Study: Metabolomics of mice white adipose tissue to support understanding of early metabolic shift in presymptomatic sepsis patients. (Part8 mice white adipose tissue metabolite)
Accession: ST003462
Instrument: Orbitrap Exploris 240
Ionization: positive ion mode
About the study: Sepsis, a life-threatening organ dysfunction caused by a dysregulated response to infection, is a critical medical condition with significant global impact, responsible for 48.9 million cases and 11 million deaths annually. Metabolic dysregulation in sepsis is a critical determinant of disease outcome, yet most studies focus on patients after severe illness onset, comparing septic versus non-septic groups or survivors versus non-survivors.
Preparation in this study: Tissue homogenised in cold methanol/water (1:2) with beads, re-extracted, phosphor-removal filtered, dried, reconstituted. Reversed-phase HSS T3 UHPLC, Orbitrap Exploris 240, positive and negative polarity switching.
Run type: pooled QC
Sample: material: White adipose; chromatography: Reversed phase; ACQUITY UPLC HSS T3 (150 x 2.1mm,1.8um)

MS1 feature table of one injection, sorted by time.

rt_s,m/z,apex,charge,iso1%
811,427.392,1.7e5,-,-
813,601.374,8.2e4,-,-
813,303.289,1.5e5,-,-
813,197.154,7.6e4,-,-
814,495.224,7.6e4,-,-
814,279.232,7.0e4,-,-
815,394.352,7.1e4,-,-
815,702.214,2.2e5,-,-
815,524.416,1.0e5,-,-
815,477.301,8.3e4,-,-
815,196.126,8.3e4,-,-
817,703.215,1.4e5,-,-
818,704.212,1.1e5,1,53
818,554.410,8.0e4,-,-
819,716.551,8.1e4,-,-
819,88.022,7.4e4,-,-
821,111.080,8.4e4,-,-
821,337.271,7.5e4,-,-
821,168.102,8.3e4,-,-
822,366.373,2.6e5,-,-
822,270.279,8.3e4,-,-
822,503.799,7.7e4,-,-
823,480.390,1.1e5,-,-
823,472.780,8.6e4,-,-
823,129.048,7.1e4,-,-
823,672.526,1.2e5,-,-
824,340.394,1.1e5,-,-
824,517.778,8.1e4,-,-
824,394.352,7.7e4,-,-
824,187.133,7.6e4,-,-
825,477.301,8.1e4,-,-
825,136.990,8.0e4,-,-
825,631.393,7.7e4,-,-
826,379.282,1.0e5,-,-
826,357.300,7.1e4,-,-
827,628.499,1.7e5,1,47
829,528.767,7.2e4,-,-
829,369.384,9.4e4,-,-
829,568.442,8.4e4,-,-
830,584.473,2.3e5,-,-
830,595.372,7.5e4,-,-
830,197.117,7.3e4,-,-
830,684.203,7.3e4,-,-
830,489.314,7.2e4,-,-
831,535.335,9.2e4,-,-
831,600.698,8.8e4,-,-
831,150.112,7.2e4,-,-
831,291.195,8.2e4,-,-
831,388.355,8.2e4,-,-
831,190.988,7.5e4,-,-
831,246.178,7.0e4,-,-
832,701.409,8.1e4,-,-
832,197.154,7.8e4,-,-
833,656.494,8.3e4,-,-
833,511.327,7.4e4,-,-
834,540.447,2.9e5,1,36
834,477.803,7.7e4,-,-
835,308.295,1.1e5,-,-
835,565.855,8.5e4,-,-
835,503.799,7.4e4,-,-
835,359.352,7.0e4,-,-
836,524.416,7.1e4,-,-
836,136.990,7.3e4,-,-
836,469.329,7.1e4,-,-
838,543.842,9.0e4,-,-
838,612.468,8.7e4,-,-
838,804.490,9.6e4,-,-
839,496.421,2.9e5,1,35
839,97.101,7.3e4,-,-
840,207.159,7.9e4,-,-
840,135.102,7.3e4,-,-
841,206.988,7.6e4,-,-
842,246.862,8.3e4,-,-
842,452.395,3.3e5,1,34
843,670.233,2.4e5,-,-
843,568.442,9.0e4,-,-
843,281.912,8.9e4,-,-
843,163.075,7.7e4,-,-
843,512.416,7.4e4,-,-
843,472.780,7.2e4,-,-
843,172.170,7.1e4,-,-
844,303.289,2.8e5,-,-
844,632.277,2.5e5,-,-
844,391.342,1.0e5,-,-
844,70.073,7.3e4,-,-
844,420.405,7.0e4,-,-
845,408.368,2.0e5,-,-
845,477.301,7.6e4,-,-
846,287.149,8.4e4,-,-
846,633.280,7.2e4,-,-
846,103.050,8.2e4,-,-
847,654.259,5.6e5,1,31
847,649.303,3.0e5,1,35
847,364.342,1.8e5,-,-
847,518.369,1.1e5,-,-
847,315.134,9.3e4,-,-
847,570.457,7.3e4,-,-
848,595.372,9.4e4,-,-
848,347.316,1.8e5,-,-
849,347.125,8.1e4,-,-
849,131.070,7.7e4,-,-
850,297.279,1.9e5,-,-
850,207.174,7.0e4,-,-
850,326.147,7.5e4,-,-
852,237.185,8.0e4,-,-
852,103.075,7.7e4,-,-
852,446.802,7.3e4,-,-
852,600.697,7.1e4,-,-
852,548.452,1.8e5,1,47
852,524.416,9.7e4,-,-
852,701.410,7.2e4,-,-
853,513.322,9.5e4,-,-
854,624.236,9.1e4,-,-
854,551.345,7.6e4,-,-
854,684.203,7.4e4,-,-
854,185.154,7.1e4,-,-
855,469.295,8.1e4,-,-
855,587.868,7.6e4,-,-
856,573.358,7.1e4,-,-
856,564.359,8.4e4,-,-
857,554.410,8.8e4,-,-
857,365.303,7.6e4,-,-
860,477.301,8.1e4,-,-
860,246.178,7.2e4,-,-
861,457.329,8.8e4,-,-
863,331.889,8.0e4,-,-
863,517.778,7.9e4,-,-
863,417.337,7.4e4,-,-
864,407.185,9.8e4,-,-
864,343.296,8.4e4,-,-
865,475.173,9.1e4,-,-
865,506.191,8.2e4,-,-
865,246.243,7.9e4,-,-
865,187.133,7.9e4,-,-
865,297.242,7.4e4,-,-
865,87.077,2.2e5,-,-
865,174.962,9.5e4,-,-
865,371.226,8.8e4,-,-
865,350.326,7.0e4,-,-
866,229.143,8.7e4,-,-
866,341.268,7.5e4,-,-
867,97.101,8.3e4,-,-
867,114.066,7.3e4,-,-
867,143.107,7.7e4,-,-
867,210.110,7.2e4,-,-
868,495.224,8.7e4,-,-
868,397.272,8.4e4,-,-
868,282.204,7.4e4,-,-
869,521.829,8.5e4,-,-
869,93.070,7.7e4,-,-
869,197.117,7.6e4,-,-
869,448.350,7.5e4,-,-
869,129.048,7.3e4,-,-
869,356.279,1.7e5,-,-
869,190.988,8.9e4,-,-
869,503.799,7.4e4,-,-
869,804.490,7.4e4,-,-
869,177.112,7.1e4,-,-
870,361.222,7.9e4,-,-
872,614.484,7.1e4,-,-
872,467.301,7.0e4,-,-
873,144.983,9.0e4,-,-
873,481.817,8.6e4,-,-
873,517.779,7.4e4,-,-
873,609.881,7.1e4,-,-
874,285.298,8.4e4,-,-
874,281.912,7.8e4,-,-
874,199.133,7.3e4,-,-
877,172.170,7.0e4,-,-
877,564.359,8.3e4,-,-
879,551.346,7.6e4,-,-
880,334.308,1.2e5,-,-
881,154.123,7.5e4,-,-
882,323.916,8.7e4,-,-
883,279.232,7.9e4,-,-
886,244.227,7.0e4,-,-
889,412.378,2.7e5,1,37
890,472.780,7.5e4,-,-
891,489.314,7.5e4,-,-
894,615.455,8.0e4,-,-
894,467.301,7.9e4,-,-
894,305.245,7.3e4,-,-
895,628.195,4.3e5,1,47
895,723.589,7.1e4,-,-
896,631.894,7.1e4,-,-
